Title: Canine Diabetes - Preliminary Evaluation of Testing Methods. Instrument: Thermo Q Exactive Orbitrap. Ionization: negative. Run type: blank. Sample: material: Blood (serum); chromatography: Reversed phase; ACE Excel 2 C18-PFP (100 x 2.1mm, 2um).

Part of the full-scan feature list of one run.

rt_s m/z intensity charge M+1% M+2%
990 767.543 7.1e4 - - -
990 538.127 4.1e4 - - -
990 97.041 3.7e4 - - -
991 205.937 1.9e5 - - -
991 207.935 4.3e4 - - -
991 183.067 3.7e4 - - -
991 203.939 2.4e5 - - -
991 123.902 1.9e5 - - -
991 116.895 1.3e5 - - -
991 111.020 3.4e4 - - -
992 163.062 2.2e5 - - -
992 186.079 1.3e5 - - -
992 123.056 8.9e4 - - -
992 184.063 7.2e4 - - -
992 155.036 6.9e4 - - -
992 158.047 6.8e4 - - -
992 187.062 5.9e4 - - -
992 173.083 5.5e4 - - -
992 161.083 5.2e4 - - -
992 177.078 5.2e4 - - -
992 196.063 5.1e4 - - -
992 125.036 4.9e4 - - -
992 225.089 4.9e4 - - -
992 160.063 4.8e4 - - -
992 164.047 4.8e4 - - -
992 160.052 4.5e4 - - -
992 173.047 4.4e4 - - -
992 200.094 4.0e4 - - -
992 213.089 3.8e4 - - -
992 113.035 3.6e4 - - -
992 237.089 3.5e4 - - -
992 275.011 3.3e4 - - -
992 159.031 3.3e4 - - -
992 135.068 3.2e4 - - -
992 204.089 3.1e4 - - -
992 99.925 2.6e5 - - -
993 116.962 1.4e5 - - -
993 146.072 3.3e4 - - -
993 117.060 6.4e4 - - -
993 116.795 6.6e4 - - -
994 99.925 2.8e5 - - -
994 198.078 4.3e4 - - -
995 91.030 9.5e4 - - -
995 121.040 3.8e4 - - -
995 156.057 3.3e4 - - -
995 202.073 3.2e4 - - -
995 167.036 3.1e4 - - -
996 117.061 7.9e4 - - -
996 223.798 5.2e4 - - -
996 116.798 5.9e4 - - -
997 116.960 1.0e5 - - -
997 906.615 3.3e4 - - -
997 221.800 3.4e4 - - -
997 116.895 1.4e5 - - -
998 99.925 2.6e5 - - -
998 132.057 1.1e5 - - -
998 205.966 7.0e4 - - -
998 148.052 6.3e4 - - -
998 108.020 6.0e4 - - -
998 147.067 5.5e4 - - -
998 159.067 5.4e4 - - -
998 186.078 5.3e4 - - -
998 172.063 4.0e4 - - -
998 191.057 3.9e4 - - -
998 155.036 3.4e4 - - -
998 184.063 3.4e4 - - -
998 150.067 3.4e4 - - -
998 104.025 7.1e4 - - -
998 90.009 6.7e4 - - -
998 138.067 3.8e4 - - -
998 95.025 3.4e4 - - -
998 82.029 3.2e4 - - -
999 116.795 6.9e4 - - -
999 116.962 1.4e5 - - -
999 903.525 7.4e4 - - -
999 778.561 3.2e4 - - -
1000 174.926 3.1e4 - - -
1000 116.895 1.4e5 - - -
1000 91.030 1.1e5 - - -
1000 166.040 3.6e4 - - -
1000 144.032 3.3e4 - - -
1000 314.079 1.4e5 - - -
1000 240.060 5.5e4 - - -
1000 223.028 3.6e4 - - -
1001 655.159 1.5e5 1 56 55
1001 121.052 8.3e4 - - -
1001 117.060 8.0e4 - - -
1001 147.067 5.9e4 - - -
1001 108.020 5.4e4 - - -
1001 194.974 5.3e4 - - -
1001 186.078 4.9e4 - - -
1001 138.067 4.5e4 - - -
1001 184.063 3.7e4 - - -
1001 134.073 3.6e4 - - -
1001 191.057 3.3e4 - - -
1001 149.047 3.1e4 - - -
1001 165.041 2.9e5 - - -
1001 91.022 6.2e4 - - -
1001 159.068 5.9e4 - - -
1001 205.966 4.6e4 - - -
